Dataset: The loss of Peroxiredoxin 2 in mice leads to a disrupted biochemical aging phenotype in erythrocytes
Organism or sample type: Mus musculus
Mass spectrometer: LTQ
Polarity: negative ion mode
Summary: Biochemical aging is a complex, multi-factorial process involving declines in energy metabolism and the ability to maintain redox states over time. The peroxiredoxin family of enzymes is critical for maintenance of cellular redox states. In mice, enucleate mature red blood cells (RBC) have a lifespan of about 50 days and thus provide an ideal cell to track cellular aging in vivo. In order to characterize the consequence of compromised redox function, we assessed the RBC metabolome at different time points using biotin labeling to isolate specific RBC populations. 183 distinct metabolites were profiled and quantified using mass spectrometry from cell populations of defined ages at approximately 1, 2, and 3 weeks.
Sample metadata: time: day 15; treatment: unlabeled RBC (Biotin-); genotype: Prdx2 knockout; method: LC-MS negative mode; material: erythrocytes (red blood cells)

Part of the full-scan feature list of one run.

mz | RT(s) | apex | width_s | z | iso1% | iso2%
364.9 | 33 | 1.5e4 | 2 | 1 | 19 | 9
264.9 | 33 | 3.9e5 | 3 | 1 | 4 | 2
132.1 | 33 | 8.9e4 | 3 | - | - | -
530.8 | 33 | 4.5e4 | 3 | 1 | 6 | 5
339.0 | 34 | 2.0e4 | 3 | 1 | 11 | 5
185.0 | 34 | 3.5e4 | 4 | - | - | -
191.1 | 34 | 2.6e4 | 2 | - | - | -
362.8 | 36 | 3.3e4 | 2 | - | - | -
354.1 | 36 | 1.8e4 | 3 | - | - | -
289.1 | 36 | 3.0e4 | 3 | 1 | 8 | -
171.1 | 36 | 2.9e4 | 4 | - | - | -
386.9 | 36 | 1.7e4 | 3 | - | - | -
195.0 | 37 | 4.2e5 | 3 | - | - | -
292.9 | 37 | 2.2e5 | 3 | - | - | -
488.5 | 37 | 1.1e5 | 2 | - | - | -
143.0 | 37 | 8.7e4 | 3 | 1 | 6 | -
586.4 | 37 | 5.7e4 | 2 | - | - | -
117.1 | 37 | 2.0e4 | 3 | - | - | -
122.4 | 37 | 1.7e4 | 4 | - | - | -
684.4 | 37 | 1.4e4 | 2 | 1 | 6 | -
259.1 | 37 | 1.3e4 | 3 | 1 | 17 | 27
390.6 | 37 | 2.2e5 | 3 | - | - | -
130.1 | 37 | 1.9e4 | 3 | - | - | -
484.7 | 37 | 1.8e4 | 2 | - | - | -
106.5 | 37 | 1.7e4 | 3 | - | - | -
506.1 | 37 | 1.6e4 | 2 | - | - | -
611.2 | 38 | 1.2e5 | 2 | 1 | 26 | -
146.1 | 38 | 6.1e4 | 3 | - | - | -
708.8 | 38 | 5.4e4 | 1 | - | - | -
207.0 | 38 | 3.2e4 | 2 | - | - | -
244.1 | 38 | 2.4e4 | 3 | - | - | -
341.7 | 38 | 1.4e4 | 3 | - | - | -
133.1 | 39 | 2.4e5 | 2 | - | - | -
132.2 | 39 | 8.3e4 | 3 | - | - | -
230.0 | 39 | 3.3e4 | 3 | - | - | -
515.0 | 39 | 2.4e4 | 4 | - | - | -
181.9 | 39 | 4.0e4 | 2 | - | - | -
168.0 | 39 | 4.0e4 | 2 | - | - | -
461.9 | 39 | 3.8e4 | 3 | - | - | -
302.9 | 39 | 3.7e4 | 2 | - | - | -
197.8 | 39 | 3.4e4 | 3 | - | - | -
141.0 | 39 | 3.1e4 | 2 | - | - | -
193.1 | 39 | 2.1e4 | 3 | - | - | -
327.9 | 39 | 1.7e4 | 3 | - | - | -
514.4 | 39 | 1.5e4 | 3 | - | - | -
195.8 | 40 | 8.5e4 | 2 | 1 | 21 | -
193.8 | 40 | 8.0e4 | 2 | - | - | -
460.5 | 40 | 4.6e4 | 2 | - | - | -
517.4 | 40 | 3.9e4 | 3 | 1 | 43 | -
464.6 | 40 | 3.4e4 | 3 | - | - | -
408.9 | 40 | 1.7e4 | 5 | - | - | -
99.2 | 40 | 1.9e5 | 3 | - | - | -
200.9 | 40 | 3.2e4 | 2 | - | - | -
198.9 | 40 | 3.0e4 | 1 | - | - | -
159.0 | 40 | 1.9e4 | 4 | - | - | -
119.0 | 40 | 1.3e5 | 2 | - | - | -
121.1 | 40 | 5.0e4 | 2 | - | - | -
231.0 | 40 | 4.4e4 | 2 | - | - | -
137.0 | 40 | 4.1e4 | 2 | - | - | -
350.4 | 40 | 3.9e4 | 2 | - | - | -
213.0 | 40 | 3.3e4 | 3 | - | - | -
214.9 | 40 | 3.1e4 | 1 | - | - | -
202.9 | 40 | 3.0e4 | 2 | - | - | -
220.8 | 40 | 2.7e4 | 1 | - | - | -
109.1 | 40 | 2.7e4 | 2 | - | - | -
111.0 | 40 | 2.5e4 | 1 | - | - | -
177.0 | 40 | 2.4e4 | 1 | - | - | -
396.6 | 40 | 2.2e4 | 2 | - | - | -
565.1 | 40 | 2.1e4 | 7 | - | - | -
394.6 | 40 | 2.0e4 | 1 | - | - | -
410.6 | 40 | 1.9e4 | 2 | 1 | 43 | -
416.5 | 40 | 1.9e4 | 2 | - | - | -
236.9 | 40 | 1.8e4 | 1 | - | - | -
520.6 | 40 | 1.7e4 | 4 | - | - | -
400.6 | 40 | 1.6e4 | 4 | - | - | -
228.8 | 41 | 1.2e5 | 4 | - | - | -
135.0 | 41 | 1.0e5 | 4 | - | - | -
125.1 | 41 | 5.5e4 | 2 | - | - | -
218.9 | 41 | 5.2e4 | 2 | - | - | -
633.2 | 41 | 3.6e4 | 2 | - | - | -
450.5 | 41 | 3.3e4 | 3 | - | - | -
250.8 | 41 | 3.2e4 | 3 | - | - | -
649.2 | 41 | 3.1e4 | 3 | 1 | 51 | -
581.6 | 41 | 2.8e4 | 3 | 1 | 54 | -
492.5 | 41 | 2.7e4 | 2 | - | - | -
234.9 | 41 | 2.7e4 | 1 | - | - | -
439.9 | 41 | 2.6e4 | 4 | - | - | -
500.6 | 41 | 2.5e4 | 2 | - | - | -
252.7 | 41 | 2.5e4 | 1 | - | - | -
610.5 | 41 | 2.4e4 | 3 | - | - | -
635.2 | 41 | 2.2e4 | 4 | - | - | -
127.1 | 41 | 2.2e4 | 3 | - | - | -
588.3 | 41 | 2.2e4 | 3 | - | - | -
418.5 | 41 | 2.1e4 | 2 | - | - | -
677.1 | 41 | 2.1e4 | 3 | - | - | -
356.6 | 41 | 2.0e4 | 3 | - | - | -
402.5 | 41 | 1.9e4 | 1 | - | - | -
320.7 | 41 | 1.9e4 | 2 | - | - | -
384.6 | 41 | 1.9e4 | 2 | - | - | -
457.8 | 41 | 1.9e4 | 4 | - | - | -
429.7 | 41 | 1.9e4 | 3 | - | - | -
470.7 | 41 | 1.8e4 | 5 | - | - | -
288.9 | 41 | 1.8e4 | 3 | - | - | -
542.5 | 41 | 1.8e4 | 3 | - | - | -
530.5 | 41 | 1.7e4 | 3 | - | - | -
451.7 | 41 | 1.7e4 | 3 | - | - | -
498.6 | 41 | 1.7e4 | 3 | - | - | -
613.3 | 41 | 1.7e4 | 3 | - | - | -
501.8 | 41 | 1.6e4 | 2 | - | - | -
256.8 | 41 | 1.6e4 | 1 | - | - | -
526.5 | 41 | 1.6e4 | 2 | - | - | -
624.3 | 41 | 1.6e4 | 3 | - | - | -
626.3 | 41 | 1.5e4 | 3 | - | - | -
442.7 | 41 | 1.5e4 | 4 | - | - | -
435.7 | 41 | 1.5e4 | 1 | - | - | -
240.8 | 41 | 1.5e4 | 2 | - | - | -
583.6 | 41 | 1.5e4 | 4 | - | - | -
659.2 | 41 | 1.5e4 | 4 | - | - | -
499.7 | 41 | 1.5e4 | 4 | - | - | -
536.4 | 41 | 1.5e4 | 3 | - | - | -
711.5 | 41 | 1.4e4 | 3 | - | - | -
600.4 | 41 | 1.4e4 | 2 | - | - | -
523.6 | 41 | 1.4e4 | 5 | - | - | -
529.8 | 41 | 1.4e4 | 5 | - | - | -
480.0 | 41 | 1.4e4 | 5 | - | - | -
512.5 | 41 | 1.4e4 | 2 | - | - | -
145.0 | 41 | 4.2e5 | 5 | - | - | -
244.8 | 41 | 2.8e5 | 2 | - | - | -
305.2 | 41 | 2.5e5 | 2 | - | - | -
344.6 | 41 | 1.5e5 | 2 | - | - | -
260.8 | 41 | 1.1e5 | 4 | - | - | -
366.6 | 41 | 7.3e4 | 2 | 1 | 17 | -
360.6 | 41 | 7.2e4 | 2 | - | - | -
328.6 | 41 | 6.9e4 | 2 | 1 | 25 | 14
266.8 | 41 | 6.0e4 | 2 | - | - | -
466.5 | 41 | 5.6e4 | 2 | 1 | 41 | -
382.6 | 41 | 5.1e4 | 2 | - | - | -
482.4 | 41 | 5.0e4 | 2 | - | - | -
472.6 | 41 | 3.8e4 | 2 | 1 | 37 | -
129.1 | 41 | 3.6e4 | 5 | - | - | -
388.7 | 41 | 3.4e4 | 2 | - | - | -
450.0 | 41 | 3.4e4 | 2 | - | - | -
448.7 | 41 | 3.3e4 | 2 | - | - | -
534.4 | 41 | 3.0e4 | 4 | 1 | 36 | -
282.8 | 41 | 2.9e4 | 3 | - | - | -
443.8 | 41 | 2.7e4 | 3 | - | - | -
404.7 | 41 | 2.7e4 | 2 | - | - | -
456.7 | 41 | 2.5e4 | 5 | - | - | -
604.2 | 41 | 2.4e4 | 3 | - | - | -
550.4 | 41 | 2.4e4 | 2 | - | - | -
444.6 | 41 | 2.4e4 | 2 | - | - | -
508.6 | 41 | 2.3e4 | 3 | - | - | -
621.8 | 41 | 2.3e4 | 3 | - | - | -
420.8 | 41 | 2.2e4 | 2 | - | - | -
246.9 | 41 | 2.2e4 | 5 | - | - | -
568.3 | 41 | 2.2e4 | 4 | - | - | -
474.6 | 41 | 2.2e4 | 2 | - | - | -
527.9 | 41 | 2.2e4 | 4 | - | - | -
549.9 | 41 | 2.1e4 | 3 | - | - | -
432.9 | 41 | 2.1e4 | 4 | - | - | -
468.6 | 41 | 2.1e4 | 5 | - | - | -
504.5 | 41 | 2.0e4 | 3 | - | - | -
552.3 | 41 | 2.0e4 | 3 | - | - | -
484.3 | 41 | 2.0e4 | 3 | - | - | -
509.6 | 41 | 1.9e4 | 5 | - | - | -
623.6 | 41 | 1.9e4 | 2 | - | - | -
434.2 | 41 | 1.9e4 | 4 | - | - | -
493.6 | 41 | 1.9e4 | 5 | - | - | -
477.6 | 41 | 1.9e4 | 3 | - | - | -
688.8 | 41 | 1.9e4 | 3 | - | - | -
710.5 | 41 | 1.9e4 | 4 | 1 | 65 | -
262.9 | 41 | 1.9e4 | 2 | - | - | -
692.9 | 41 | 1.8e4 | 3 | 1 | 63 | -
548.7 | 41 | 1.8e4 | 4 | - | - | -
561.4 | 41 | 1.8e4 | 3 | - | - | -
624.8 | 41 | 1.8e4 | 4 | - | - | -
503.6 | 41 | 1.8e4 | 3 | - | - | -
446.4 | 41 | 1.7e4 | 2 | - | - | -
632.0 | 41 | 1.7e4 | 4 | - | - | -
480.9 | 41 | 1.6e4 | 3 | - | - | -
544.9 | 41 | 1.6e4 | 3 | - | - | -
652.4 | 41 | 1.6e4 | 2 | - | - | -
459.5 | 41 | 1.5e4 | 3 | - | - | -
629.8 | 41 | 1.5e4 | 3 | 1 | 62 | -
657.5 | 41 | 1.5e4 | 4 | - | - | -
673.2 | 41 | 1.5e4 | 5 | - | - | -
554.3 | 41 | 1.5e4 | 5 | - | - | -
406.7 | 41 | 1.5e4 | 3 | - | - | -
496.5 | 41 | 1.5e4 | 4 | - | - | -
452.5 | 41 | 1.4e4 | 5 | - | - | -
424.7 | 41 | 1.4e4 | 2 | - | - | -
545.8 | 41 | 1.4e4 | 4 | - | - | -
556.2 | 41 | 1.4e4 | 5 | - | - | -
489.1 | 41 | 1.4e4 | 2 | - | - | -
617.7 | 41 | 1.4e4 | 3 | - | - | -
557.7 | 41 | 1.4e4 | 4 | - | - | -
676.2 | 41 | 1.4e4 | 4 | - | - | -
625.6 | 41 | 1.4e4 | 2 | - | - | -
644.0 | 41 | 1.4e4 | 5 | - | - | -
646.7 | 41 | 1.4e4 | 2 | - | - | -
